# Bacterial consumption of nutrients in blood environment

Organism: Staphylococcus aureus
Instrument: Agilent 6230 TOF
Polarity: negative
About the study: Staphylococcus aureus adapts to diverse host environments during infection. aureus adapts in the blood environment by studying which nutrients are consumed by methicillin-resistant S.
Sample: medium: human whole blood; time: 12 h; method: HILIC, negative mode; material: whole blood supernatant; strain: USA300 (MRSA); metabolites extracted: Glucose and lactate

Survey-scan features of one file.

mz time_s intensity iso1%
290.940 293 2.8e5 14
328.116 293 2.6e5 17
355.135 293 1.5e5 16
288.945 293 1.3e5 15
134.889 293 1.1e5 -
370.914 293 9.3e4 21
292.139 293 6.6e4 -
237.953 293 6.0e4 -
314.100 293 4.8e4 -
368.919 293 4.1e4 -
762.473 293 3.7e4 55
146.045 294 2.5e5 -
406.133 294 8.6e4 -
200.030 294 4.6e4 -
251.028 295 1.3e5 -
134.865 295 1.0e5 -
132.867 295 1.0e5 -
270.954 295 6.7e4 -
286.952 295 4.1e4 -
573.318 296 1.9e5 39
197.962 296 1.8e5 -
222.953 296 3.6e4 -
142.978 297 4.7e5 7
813.470 297 8.0e4 54
159.075 297 7.6e4 -
148.042 297 5.9e4 -
204.966 297 5.6e4 -
300.050 297 5.4e4 -
286.027 297 5.4e4 -
226.044 298 1.9e5 -
237.086 298 1.0e5 17
112.040 298 8.9e4 -
223.043 298 6.7e4 -
206.959 298 3.4e4 -
248.039 299 2.5e5 -
129.975 299 8.7e4 -
649.512 299 7.1e4 43
745.483 299 5.5e4 58
266.060 299 3.5e4 -
505.331 300 1.9e5 36
459.325 300 1.6e5 36
134.046 300 9.1e4 9
180.052 300 6.2e4 -
699.476 301 7.0e4 54
119.035 303 2.0e5 9
132.922 311 4.0e4 -
216.933 322 4.0e4 -
1064.807 359 3.7e4 -
860.845 367 6.7e4 -
723.501 370 1.1e5 46
792.858 370 8.9e4 18
791.488 370 6.6e4 45
996.820 370 4.4e4 21
656.883 371 1.3e5 -
724.871 373 1.1e5 -
588.896 374 1.5e5 -
928.833 374 5.6e4 -
452.921 377 1.2e5 -
520.909 382 1.6e5 -
745.482 387 3.9e4 60
316.946 394 1.2e5 -
384.934 399 1.7e5 -
216.933 431 3.8e4 10
604.870 438 5.2e4 -
672.857 438 5.0e4 -
740.845 438 4.3e4 -
536.883 440 5.1e4 -
468.895 441 4.9e4 -
723.500 455 3.7e4 45
688.831 455 3.5e4 24
620.844 456 3.8e4 -
400.908 458 5.0e4 -
484.869 475 4.0e4 -
416.882 475 3.8e4 -
348.894 482 4.0e4 -
1017.659 507 3.7e4 63
949.669 509 7.6e4 60
552.857 532 3.9e4 -
332.920 538 5.4e4 -
321.081 571 4.7e4 17
347.096 572 4.0e5 18
239.016 572 4.4e4 -
337.075 574 4.6e4 19
233.098 575 7.2e4 -
279.108 576 1.6e5 15
128.959 606 1.7e5 -
196.946 608 1.3e5 -
459.325 616 1.5e5 36
573.318 616 8.7e4 -
144.976 620 2.5e5 -
262.089 620 5.8e4 -
100.967 623 5.1e4 -
330.077 624 9.8e4 -
98.971 624 7.3e4 -
218.936 632 3.8e4 -
264.933 646 1.3e5 -
337.076 659 3.6e4 19
279.108 660 7.6e4 16
347.096 662 2.7e5 16
218.940 668 4.1e4 -
342.164 669 3.1e5 18
274.176 669 7.0e4 18
216.933 677 5.7e4 -
180.972 680 6.5e5 4
718.303 681 8.2e4 39
154.061 685 1.7e5 12
222.048 685 1.1e5 -
290.036 685 1.1e5 12
330.077 686 1.2e5 -
126.986 687 7.3e4 -
267.056 694 3.9e4 -
129.975 695 1.7e5 -
102.956 696 7.8e4 -
216.933 696 3.7e4 16
316.946 698 4.7e4 11
119.035 700 4.5e5 8
281.072 701 4.7e5 11
213.084 701 1.0e5 12
313.184 701 9.0e4 -
204.966 701 8.3e4 -
307.150 701 7.5e4 17
145.096 701 3.6e4 -
212.964 702 1.5e5 -
230.074 702 1.1e5 10
248.960 703 1.0e6 5
234.031 704 7.0e4 -
202.968 705 6.2e4 -
186.972 705 5.9e4 -
215.020 705 4.4e4 21
254.960 706 1.3e5 15
270.955 706 1.0e5 15
233.028 707 7.1e5 -
140.985 707 1.6e5 -
342.163 707 8.6e4 17
142.981 708 3.9e5 6
208.972 708 9.1e4 10
311.167 708 4.1e4 25
210.968 709 5.5e5 8
134.865 709 5.1e4 -
132.867 709 4.8e4 -
182.030 709 4.2e4 -
155.007 709 3.5e4 -
61.989 710 5.4e5 -
132.952 710 4.8e4 -
159.976 710 4.6e4 -
197.962 711 3.9e5 4
158.979 711 1.4e5 -
982.989 711 1.3e5 24
146.967 711 1.1e5 -
170.943 711 8.0e4 -
160.841 712 7.3e4 -
119.946 712 4.4e4 -
170.868 715 6.5e4 -
162.838 715 6.4e4 -
168.834 730 2.8e5 -
178.863 730 1.7e5 -
136.870 730 7.7e4 8
134.872 730 7.3e4 -
170.832 731 4.3e5 6
180.860 731 2.0e5 9
184.856 731 5.3e4 -
174.827 732 1.7e5 -
176.826 732 4.3e4 -
232.950 736 5.7e4 -
288.935 742 6.9e4 -
304.912 748 1.3e5 -
434.870 749 4.9e4 11
174.955 751 4.2e5 -
372.901 752 4.1e4 -
206.967 753 6.1e4 -
178.974 754 4.7e4 -
282.936 761 6.8e4 -
154.973 762 3.3e5 3
128.973 762 4.6e4 -
240.955 763 4.6e4 12
230.955 765 2.5e5 -
214.960 765 2.2e5 9
188.960 765 9.7e4 -
152.977 765 6.9e4 -
266.939 765 6.6e4 12
256.947 767 6.2e4 10
264.942 769 1.7e5 14
280.937 771 8.8e4 -
290.941 775 5.3e4 15
238.943 778 6.0e4 13
160.841 778 4.9e4 -
162.838 779 4.6e4 -
222.951 780 5.9e4 -
314.925 780 3.5e4 19
298.935 781 5.7e4 -
274.947 781 4.9e4 18
155.007 808 6.1e4 -
192.938 886 3.7e4 16
182.030 912 3.6e4 -
96.961 955 1.1e5 -
154.976 967 7.9e4 -
